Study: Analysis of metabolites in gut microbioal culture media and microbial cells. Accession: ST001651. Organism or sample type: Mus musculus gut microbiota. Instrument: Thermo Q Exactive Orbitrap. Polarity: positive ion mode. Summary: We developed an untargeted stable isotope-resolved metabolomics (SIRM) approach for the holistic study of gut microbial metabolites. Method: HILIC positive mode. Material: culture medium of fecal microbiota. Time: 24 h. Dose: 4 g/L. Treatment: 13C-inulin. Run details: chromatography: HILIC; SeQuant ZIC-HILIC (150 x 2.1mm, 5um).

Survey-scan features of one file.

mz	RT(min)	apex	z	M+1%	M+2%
355.2157	6.76	1.2e6	-	-	-
249.0897	6.76	1.1e6	-	-	-
196.1184	6.76	1.1e6	-	-	-
118.0500	6.76	1.1e6	-	-	-
350.1369	6.76	1.1e6	-	-	-
154.0860	6.76	1.1e6	-	-	-
385.1872	6.76	1.1e6	-	-	-
445.2283	6.76	1.0e6	-	-	-
282.0456	6.76	1.0e6	-	-	-
214.0818	6.76	1.0e6	-	-	-
169.0605	6.76	1.0e6	-	-	-
182.0479	6.76	1.0e6	-	-	-
251.1015	6.76	9.9e5	-	-	-
225.1230	6.76	9.9e5	-	-	-
212.1026	6.76	9.9e5	-	-	-
102.1280	6.76	9.8e5	-	-	-
143.0449	6.76	9.8e5	-	-	-
288.1561	6.76	9.7e5	-	-	-
405.1969	6.76	9.0e5	-	-	-
277.1117	6.76	8.8e5	-	-	-
331.0354	6.76	8.4e5	-	-	-
213.1230	6.78	6.8e6	-	-	-
237.0864	6.78	5.6e6	-	-	-
178.0166	6.78	4.9e6	-	-	-
278.1155	6.78	4.2e6	-	-	-
235.1203	6.78	2.8e6	-	-	-
74.0244	6.78	2.5e6	-	-	-
160.0061	6.78	2.3e6	-	-	-
248.1236	6.78	2.2e6	-	-	-
146.0598	6.78	1.9e6	-	-	-
386.1908	6.78	1.7e6	-	-	-
277.1386	6.78	1.1e6	-	-	-
341.1810	6.78	1.1e6	-	-	-
304.1702	6.78	1.1e6	-	-	-
215.1023	6.78	1.0e6	-	-	-
257.1601	6.78	1.0e6	-	-	-
86.0969	6.80	6.3e6	-	-	-
268.1136	6.80	4.9e6	-	-	-
119.0833	6.80	3.2e6	-	-	-
207.0972	6.80	3.1e6	-	-	-
